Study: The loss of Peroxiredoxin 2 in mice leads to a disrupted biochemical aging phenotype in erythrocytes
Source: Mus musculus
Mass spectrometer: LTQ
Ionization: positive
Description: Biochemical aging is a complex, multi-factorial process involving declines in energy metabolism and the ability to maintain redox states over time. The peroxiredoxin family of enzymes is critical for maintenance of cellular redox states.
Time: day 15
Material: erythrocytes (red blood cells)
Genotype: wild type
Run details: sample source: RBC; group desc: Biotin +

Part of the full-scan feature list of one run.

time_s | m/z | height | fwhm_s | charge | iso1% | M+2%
367 | 172.9 | 6.1e5 | 14 | - | - | -
367 | 206.7 | 2.2e5 | 9 | - | - | -
367 | 398.1 | 9.5e4 | 2 | - | - | -
368 | 204.1 | 1.2e5 | 2 | - | - | -
368 | 176.0 | 8.8e4 | 13 | - | - | -
368 | 411.9 | 2.5e5 | 4 | - | - | -
369 | 788.5 | 6.0e5 | 8 | 1 | 47 | 14
369 | 526.2 | 1.0e5 | 3 | - | - | -
369 | 830.5 | 7.8e4 | 6 | 1 | 49 | -
369 | 174.9 | 3.6e5 | 13 | - | - | -
369 | 177.0 | 2.5e5 | 14 | - | - | -
369 | 483.9 | 2.3e5 | 2 | 1 | 34 | 8
370 | 204.1 | 1.2e5 | 4 | - | - | -
370 | 306.9 | 8.2e4 | 4 | 1 | 27 | -
371 | 198.9 | 2.6e5 | 17 | - | - | -
371 | 206.0 | 1.1e5 | 8 | - | - | -
371 | 194.8 | 2.3e5 | 10 | - | - | -
371 | 207.9 | 7.6e4 | 14 | - | - | -
371 | 180.1 | 2.0e5 | 9 | - | - | -
371 | 208.7 | 1.7e5 | 13 | - | - | -
371 | 200.9 | 1.3e5 | 17 | - | - | -
371 | 407.4 | 1.3e5 | 3 | - | - | -
372 | 148.9 | 4.4e5 | 9 | - | - | -
372 | 828.4 | 1.1e5 | 5 | - | - | -
372 | 354.2 | 9.0e5 | 16 | 1 | 21 | -
372 | 401.4 | 2.4e5 | 2 | 1 | 29 | -
372 | 338.3 | 1.1e5 | 3 | 1 | 26 | 14
373 | 180.8 | 8.9e5 | 9 | - | - | -
373 | 666.2 | 1.4e5 | 2 | 1 | 44 | 18
373 | 748.5 | 9.1e4 | 5 | 1 | 46 | 28
373 | 174.3 | 1.0e5 | 11 | - | - | -
373 | 302.4 | 8.0e4 | 7 | - | - | -
373 | 167.0 | 1.4e5 | 19 | - | - | -
373 | 833.1 | 1.1e5 | 2 | - | - | -
373 | 834.7 | 8.6e4 | 7 | - | - | -
373 | 804.7 | 8.2e4 | 4 | - | - | -
374 | 422.3 | 1.6e5 | 4 | - | - | -
374 | 423.0 | 6.1e5 | 3 | 1 | 29 | 10
374 | 829.6 | 3.2e5 | 6 | 1 | 41 | -
374 | 186.9 | 1.2e5 | 5 | - | - | -
